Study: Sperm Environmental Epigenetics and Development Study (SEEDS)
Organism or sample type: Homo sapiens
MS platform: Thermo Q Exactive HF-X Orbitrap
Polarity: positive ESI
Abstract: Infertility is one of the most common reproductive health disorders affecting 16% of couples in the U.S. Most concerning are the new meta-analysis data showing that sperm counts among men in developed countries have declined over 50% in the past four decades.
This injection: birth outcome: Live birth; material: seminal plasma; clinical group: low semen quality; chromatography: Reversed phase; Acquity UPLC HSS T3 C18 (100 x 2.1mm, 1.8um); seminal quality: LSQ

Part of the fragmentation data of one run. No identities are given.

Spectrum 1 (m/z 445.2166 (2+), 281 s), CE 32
- 70.0293	4
- 72.0809	100
- 84.0445	34
- 84.0810	18
- 88.0396	5
- 101.0712	14
- 102.0550	18
- 118.0863	22
- 129.1024	67
- 157.0982	4
- 181.0608	14
- 187.1097	5
- 199.0716	5
- 222.1230	8
- 226.1193	11
- 227.0658	12
- 233.1133	9
- 239.1492	20
- 240.1341	24
- 244.1319	7
- 257.1630	4
- 272.1255	5
- 284.0868	9
- 337.1514	25
- 355.1609	59
- 356.1589	8
- 361.2091	25
- 372.1858	9
- 373.1742	5
- 377.6764	8
- 383.1562	13
- 400.1835	5
- 471.2553	10
- 472.2434	17
- 489.2675	15
- 754.3359	12

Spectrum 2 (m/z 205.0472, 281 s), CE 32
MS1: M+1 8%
- 88.0605	3
- 111.1203	2
- 112.1135	4
- 118.0654	6
- 129.1413	2
- 130.1425	4
- 132.0809	4
- 144.0815	10
- 146.0602	55
- 149.0244	3
- 159.0948	5
- 170.0600	3
- 172.9868	6
- 187.0034	4
- 188.0708	100
- 190.9955	10
- 205.0485	29

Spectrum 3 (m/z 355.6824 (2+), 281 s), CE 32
- 55.0547	5
- 70.0652	4
- 72.0809	100
- 84.0445	21
- 84.0806	5
- 86.0965	25
- 110.0716	17
- 112.0868	3
- 129.1024	28
- 131.0820	4
- 132.1017	5
- 139.0500	4
- 139.0870	3
- 173.0555	4
- 181.0614	11
- 209.0555	3
- 210.0887	4
- 222.1238	8
- 226.1183	10
- 227.0668	6
- 239.1382	7
- 240.1360	4
- 253.1350	3
- 256.0930	4
- 262.1400	4
- 268.1414	6
- 272.1263	5
- 277.1498	6
- 284.0870	11
- 310.1735	5
- 318.6825	29
- 319.1835	7
- 324.6819	3
- 333.6872	33
- 334.1896	9
- 337.1494	12

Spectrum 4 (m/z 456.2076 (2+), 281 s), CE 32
- 70.0291	5
- 72.0809	50
- 84.0445	29
- 84.0809	8
- 101.0713	8
- 102.0551	27
- 118.0863	7
- 129.1023	20
- 148.0606	4
- 227.0645	4
- 233.1160	4
- 239.1504	6
- 240.1332	8
- 255.0943	5
- 267.0582	8
- 324.1679	6
- 334.1745	5
- 337.1486	4
- 355.1615	17
- 383.1662	6
- 388.6604	5
- 391.6859	11
- 397.6681	23
- 398.1689	8
- 406.6734	13
- 407.1696	4
- 424.2039	4
- 435.2350	8
- 447.2025	85
- 447.7019	35
- 456.2077	100
- 511.2387	4
- 568.2689	6
- 667.3416	8
- 782.3578	5
- 794.3387	4

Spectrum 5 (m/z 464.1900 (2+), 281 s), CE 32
- 72.0809	58
- 84.0447	12
- 84.0808	10
- 102.0548	9
- 129.1024	6
- 226.1025	19
- 234.6154	8
- 274.6101	8
- 283.6158	18
- 284.1096	7
- 292.6219	9
- 330.1247	5
- 339.1329	12
- 339.6296	6
- 341.1318	6
- 342.1556	26
- 342.6596	6
- 347.6432	5
- 348.1385	16
- 350.1344	15
- 376.6699	6
- 387.6406	7
- 396.6465	15
- 397.1422	7
- 399.6692	23
- 400.1697	9
- 405.6511	42
- 406.1498	14
- 414.6557	35
- 415.1572	11
- 446.1765	10
- 446.6743	6
- 455.1850	77
- 455.6844	32
- 464.1904	100
- 584.2415	5

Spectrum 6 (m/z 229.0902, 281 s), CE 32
- 69.0702	3
- 70.0652	7
- 86.0965	54
- 116.0707	100

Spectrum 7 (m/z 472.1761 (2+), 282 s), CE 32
- 70.0291	20
- 72.0809	100
- 84.0444	31
- 84.0809	43
- 102.0550	19
- 118.0864	20
- 129.1025	63
- 155.0817	16
- 172.0978	8
- 187.1068	9
- 222.1235	11
- 233.1145	14
- 240.1344	26
- 311.0818	14
- 337.1581	9
- 338.1166	10
- 347.1258	10
- 349.1157	8
- 350.1418	11
- 355.1595	20
- 386.6223	8
- 395.6311	15
- 404.6307	25
- 405.1326	9
- 407.6523	11
- 409.0777	9
- 411.6583	13
- 413.6375	17
- 420.1704	11
- 422.6451	8
- 436.0894	8
- 454.1664	49
- 454.6641	21
- 462.6797	9
- 463.1724	64
- 463.6721	27

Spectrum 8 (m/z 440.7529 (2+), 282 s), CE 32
- 70.0652	13
- 72.0809	5
- 74.0601	9
- 82.0653	13
- 84.0443	10
- 84.0807	15
- 86.0965	16
- 102.0547	4
- 110.0735	9
- 111.0914	4
- 116.0704	8
- 129.1022	21
- 136.0758	6
- 139.0869	22
- 152.0820	4
- 161.0918	3
- 167.0814	17
- 173.1290	3
- 201.1232	3
- 203.1029	7
- 224.1036	5
- 231.0976	4
- 313.1779	3
- 326.6806	4
- 357.7227	3
- 363.8461	4
- 386.2313	7
- 431.7501	3
- 432.2483	3
- 440.7537	100
- 442.2754	7
- 544.2939	4
- 545.2693	8
- 545.7610	4
- 570.3757	4
- 714.4334	3

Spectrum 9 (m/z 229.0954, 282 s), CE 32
- 69.0700	2
- 70.0653	7
- 86.0965	55
- 116.0707	100

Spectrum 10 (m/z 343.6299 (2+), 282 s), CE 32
- 84.0808	25
- 85.0278	7
- 86.0970	31
- 87.0553	36
- 88.0393	21
- 101.7084	6
- 110.0709	22
- 129.1020	12
- 130.0648	22
- 141.1011	6
- 156.1027	6
- 156.8325	6
- 159.0926	14
- 183.1115	6
- 188.0706	14
- 201.1234	100
- 225.0791	7
- 229.1176	27
- 253.0930	14
- 282.5948	8
- 283.5994	7
- 287.0766	6
- 303.1222	12
- 303.6009	12
- 305.5982	18
- 312.1167	7
- 321.1201	8
- 368.1166	7

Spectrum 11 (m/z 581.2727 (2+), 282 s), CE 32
- 84.0446	74
- 84.0807	40
- 86.0962	41
- 87.0994	11
- 101.0702	16
- 102.0549	26
- 110.0709	100
- 124.0376	14
- 129.1027	68
- 130.0496	56
- 136.0756	18
- 138.0565	19
- 141.0664	26
- 144.2712	11
- 147.0763	58
- 156.0753	12
- 159.0768	43
- 187.0716	39
- 201.1234	36
- 213.5893	13
- 234.1118	33
- 240.1359	21
- 263.4768	11
- 355.1599	15
- 581.2712	37
- 705.3141	14

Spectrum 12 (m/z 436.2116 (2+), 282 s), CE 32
- 72.0809	100
- 84.0444	23
- 84.0809	18
- 86.0958	4
- 88.0392	5
- 101.0714	9
- 110.0715	4
- 118.0864	23
- 129.1026	60
- 181.0602	8
- 187.1075	4
- 222.1236	5
- 226.1203	10
- 227.0644	5
- 233.1158	8
- 239.1509	14
- 240.1341	18
- 244.1292	6
- 257.1595	3
- 272.1261	3
- 284.0870	8
- 319.1400	4
- 337.1519	25
- 338.1495	3
- 355.1613	56
- 356.1613	7
- 361.2079	19
- 372.1888	8
- 377.6708	5
- 383.1570	12
- 400.1822	6
- 471.2544	9
- 472.2426	13
- 489.2691	9
- 754.3316	11
- 755.3214	4

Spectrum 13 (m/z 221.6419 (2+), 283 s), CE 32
- 52.8601	3
- 70.0652	68
- 84.9597	20
- 86.0965	28
- 104.1072	5
- 109.6245	3
- 115.0875	5
- 116.0708	100
- 132.0813	12
- 138.0670	9
- 139.0034	6
- 155.0832	8
- 161.0152	4
- 161.9603	6
- 172.1099	5
- 176.1080	8
- 178.0861	7
- 193.0158	7
- 197.1033	86
- 198.1062	6
- 211.0286	3
- 214.1300	73
- 215.1330	7
- 216.6813	4
- 229.1537	4
- 299.2179	20
- 302.8031	4
- 327.2134	11

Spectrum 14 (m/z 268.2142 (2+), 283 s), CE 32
- 58.0656	23
- 81.0701	100
- 84.0805	35
- 98.0959	17
- 98.5723	6
- 99.0803	79
- 112.1122	74
- 121.0884	6
- 129.1389	27
- 136.0627	13
- 176.0112	10
- 193.0188	21
- 194.0208	79
- 201.6598	42
- 208.9874	7
- 210.1737	27
- 210.6751	10
- 212.0319	23
- 219.1388	16
- 240.0259	29
- 241.6918	9
- 250.6975	22
- 251.1974	8
- 258.0368	24
- 259.2084	21
- 259.7058	24
- 260.2061	9
- 268.2150	70
- 274.1819	7
- 291.2078	18
- 407.2950	9
- 419.3408	25

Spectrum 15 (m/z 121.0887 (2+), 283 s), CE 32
- 53.0389	3
- 55.0544	3
- 58.9428	3
- 62.2175	2
- 65.0386	3
- 75.9453	4
- 78.9972	14
- 79.0544	5
- 84.9598	69
- 88.9527	21
- 91.0544	9
- 91.9401	3
- 92.9475	4
- 93.0129	9
- 93.0571	8
- 93.0699	18
- 94.0648	25
- 97.0078	27
- 102.9705	6
- 103.0545	9
- 104.0577	4
- 104.9480	17
- 105.0702	3
- 106.9636	13
- 107.0732	25
- 111.0235	57
- 121.0880	100
- 134.0963	10
- 139.0183	2
- 148.1125	12
- 149.1151	2
- 218.2519	2
- 225.1049	2

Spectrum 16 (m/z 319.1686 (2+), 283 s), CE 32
- 70.0651	4
- 72.0805	5
- 84.0442	2
- 86.0961	5
- 116.0705	2
- 120.0809	100
- 121.0842	7
- 142.0958	2
- 158.0928	4
- 175.1183	12
- 176.1072	12
- 187.1066	3
- 217.0824	2
- 218.8649	3
- 220.8802	2
- 221.1274	8
- 249.1216	4
- 257.1590	3
- 274.1870	40
- 275.1893	5
- 310.1595	2
- 389.2141	12
- 490.2642	11

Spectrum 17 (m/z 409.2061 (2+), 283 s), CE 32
- 60.0449	16
- 70.0654	44
- 84.0443	30
- 84.0809	62
- 86.0965	52
- 88.0393	20
- 110.0716	81
- 129.1028	100
- 135.0676	12
- 156.0777	20
- 173.0578	19
- 201.1230	58
- 215.7612	13
- 229.4004	13
- 260.0902	20
- 273.1195	38
- 279.6653	38
- 302.7645	13
- 370.2005	14
- 394.2266	13
- 399.4673	16
- 409.2022	17
- 500.2858	21
- 538.7319	13

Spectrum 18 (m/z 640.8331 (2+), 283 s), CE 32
- 110.0716	5
- 111.0921	1
- 129.1024	25
- 136.0775	1
- 140.0697	2
- 141.1020	2
- 157.0975	2
- 166.0978	9
- 181.1103	1
- 185.0921	3
- 187.1104	1
- 216.2642	2
- 222.1241	3
- 235.0904	3
- 240.1366	4
- 251.1179	2
- 268.1407	5
- 273.1207	2
- 302.8069	1
- 332.1440	9
- 413.2681	1
- 445.2213	1
- 461.2715	3
- 475.2649	2
- 521.2764	2
- 523.8063	2
- 567.3062	3
- 576.3172	2
- 631.8206	3
- 632.3257	2
- 640.8341	100
- 710.3978	1
- 712.3698	3
- 836.4398	2
- 949.5140	4

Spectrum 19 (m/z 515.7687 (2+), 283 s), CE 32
- 84.0443	29
- 84.0808	58
- 86.0965	83
- 88.0396	10
- 101.0710	13
- 110.0716	70
- 129.1024	100
- 130.0492	22
- 136.0763	8
- 147.0768	15
- 179.0918	7
- 187.1083	6
- 197.1016	6
- 201.1206	10
- 208.0733	6
- 216.1364	6
- 225.0969	19
- 240.1378	7
- 355.1621	7
- 449.7491	8
- 459.2123	7
- 487.0097	15
- 487.2621	17
- 487.5103	9
- 507.2585	10
- 511.5165	18
- 511.7625	15
- 515.7686	70
- 571.3025	7
- 571.6335	9
- 571.9612	11
- 574.2396	7
- 587.3068	9
- 630.8210	23
- 631.3295	12
- 687.3588	14

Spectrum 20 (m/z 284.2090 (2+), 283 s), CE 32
- 58.0658	21
- 84.0443	46
- 84.0811	31
- 102.6054	22
- 110.0716	26
- 112.1127	35
- 172.6123	31
- 182.9973	33
- 193.0161	25
- 209.9915	74
- 243.6883	23
- 266.6926	27
- 269.9868	34
- 275.2052	35
- 275.7008	24
- 286.0121	100
- 302.0613	49
- 303.1240	63

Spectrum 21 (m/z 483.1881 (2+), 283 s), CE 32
- 70.0652	67
- 72.0808	5
- 74.0600	7
- 84.0448	20
- 84.0806	27
- 86.0963	42
- 101.0714	22
- 102.0546	6
- 105.0661	7
- 110.0715	46
- 111.0753	5
- 129.0671	5
- 129.1022	37
- 130.0499	5
- 142.1222	9
- 143.1197	4
- 147.0766	4
- 157.0980	8
- 185.0949	6
- 187.1440	100
- 188.1464	11
- 215.1401	12
- 216.0976	5
- 226.1184	5
- 244.1286	5
- 428.9590	12
- 429.2130	14
- 530.5855	4
- 536.6042	14
- 536.9297	8
- 537.2616	4
- 565.6013	4
- 571.6143	30
- 571.9396	27
- 572.2746	10
- 756.3610	4

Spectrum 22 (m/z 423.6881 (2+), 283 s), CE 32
- 70.0654	14
- 70.4859	10
- 80.3847	10
- 84.0439	19
- 84.0810	26
- 86.0964	67
- 110.0716	89
- 116.0713	17
- 129.1026	26
- 136.0745	12
- 156.0779	18
- 167.0930	16
- 195.0878	100
- 201.1231	25
- 267.9178	12
- 271.0073	10
- 290.1592	54
- 302.8126	11
- 308.1720	77
- 324.0813	25
- 399.7515	10
- 472.9048	13

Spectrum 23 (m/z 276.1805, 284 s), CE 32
- 60.0812	11
- 70.0651	7
- 84.0442	17
- 84.0803	10
- 85.0286	65
- 103.0398	8
- 112.1126	8
- 120.0812	50
- 144.1034	9
- 145.0490	9
- 156.0160	7
- 166.0865	32
- 217.1067	14
- 218.8668	10
- 231.1127	31
- 276.1829	100

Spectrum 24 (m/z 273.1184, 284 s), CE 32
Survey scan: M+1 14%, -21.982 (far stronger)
- 77.9687	1
- 158.0190	1
- 160.0353	2
- 202.9109	1
- 216.0482	6
- 255.1069	1
- 258.9022	1
- 273.1184	100

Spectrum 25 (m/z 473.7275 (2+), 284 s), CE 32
- 72.0809	63
- 84.0445	29
- 84.0808	20
- 96.0443	10
- 101.0712	13
- 102.0551	36
- 118.0865	18
- 124.0396	21
- 129.1024	56
- 141.0660	72
- 145.0607	8
- 159.0766	100
- 173.0567	7
- 187.0718	69
- 187.1075	6
- 226.1185	15
- 233.1129	10
- 239.1505	22
- 240.1339	25
- 244.1292	10
- 257.1611	7
- 272.1238	11
- 337.1522	6
- 355.1618	17
- 361.2079	26
- 372.1855	8
- 380.6956	16
- 400.1819	6
- 464.7224	6
- 471.2543	10
- 473.7306	10
- 489.2664	13
- 643.3091	9
- 645.3589	7
- 760.3855	28
- 761.3848	8

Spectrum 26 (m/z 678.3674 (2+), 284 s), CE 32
- 110.0715	18
- 129.1024	16
- 130.0500	5
- 141.1025	2
- 147.0764	6
- 158.0923	2
- 183.1132	2
- 186.0874	2
- 201.1234	20
- 217.0817	3
- 229.1183	6
- 230.1518	2
- 234.1088	6
- 248.1519	2
- 251.1499	3
- 266.1619	6
- 331.1982	1
- 343.1613	7
- 362.2053	2
- 414.1978	7
- 415.2244	2
- 459.2946	1
- 561.8184	4
- 562.3199	2
- 564.3050	5
- 596.3448	2
- 605.3339	3
- 605.8347	2
- 620.8550	2
- 664.3373	2
- 669.3622	4
- 669.8561	5
- 670.3500	2
- 678.3685	100
- 692.3959	3
- 829.4528	5

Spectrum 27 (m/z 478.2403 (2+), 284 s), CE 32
- 70.0653	3
- 72.0810	3
- 84.0442	6
- 84.0807	6
- 86.0966	23
- 87.0554	6
- 101.0710	7
- 105.0657	4
- 110.0713	12
- 128.1075	8
- 129.1021	9
- 130.0861	4
- 136.0757	29
- 147.1130	6
- 173.0933	2
- 173.1286	100
- 174.1320	6
- 185.0916	2
- 201.1235	22
- 212.1016	3
- 216.0974	4
- 251.1394	4
- 258.1458	2
- 377.2048	6
- 378.1835	6
- 378.6850	2
- 478.2336	2
- 505.2598	2
- 592.2966	13
- 593.2841	3
- 737.3243	2
- 755.3548	34
- 756.3692	9

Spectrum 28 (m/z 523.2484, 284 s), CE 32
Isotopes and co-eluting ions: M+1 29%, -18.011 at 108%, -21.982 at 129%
- 84.0809	2
- 86.0962	2
- 110.0713	5
- 216.0492	3
- 273.1184	100
- 523.2482	46

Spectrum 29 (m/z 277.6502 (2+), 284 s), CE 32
- 56.0500	18
- 70.0654	14
- 74.0601	93
- 84.0445	47
- 86.0964	7
- 110.0715	100
- 116.0704	36
- 120.0809	88
- 121.0836	6
- 124.9908	6
- 138.0660	5
- 143.0012	5
- 156.0775	8
- 157.1517	16
- 161.0921	20
- 166.0605	7
- 166.0867	77
- 167.0903	5
- 173.1286	5
- 186.0923	7
- 189.0880	8
- 190.0950	10
- 205.9876	5
- 231.1131	44
- 232.1158	8
- 234.1252	9
- 235.1200	16
- 235.1669	5
- 246.6319	5
- 251.1501	25
- 253.1287	15
- 277.6469	5
- 320.1699	14
- 338.1830	28
- 366.2116	7
- 453.2426	19

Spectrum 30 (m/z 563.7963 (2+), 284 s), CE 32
- 84.0445	92
- 84.0809	83
- 86.0965	14
- 87.0555	23
- 88.0391	11
- 101.0710	21
- 102.0551	12
- 106.0500	100
- 110.0715	81
- 129.1024	78
- 141.0670	11
- 141.1025	28
- 167.0825	13
- 169.0978	13
- 186.0883	12
- 187.0704	15
- 195.0779	11
- 195.1204	9
- 199.0714	25
- 212.1026	22
- 217.0817	37
- 226.1563	15
- 260.1235	22
- 274.1014	9
- 554.2589	23
- 554.5094	14
- 558.5227	14
- 558.7615	15
- 563.7960	24
- 666.6481	9
- 672.6512	13
- 678.3275	39
- 678.6586	21
- 715.3384	12
- 779.3668	16
- 787.8822	13
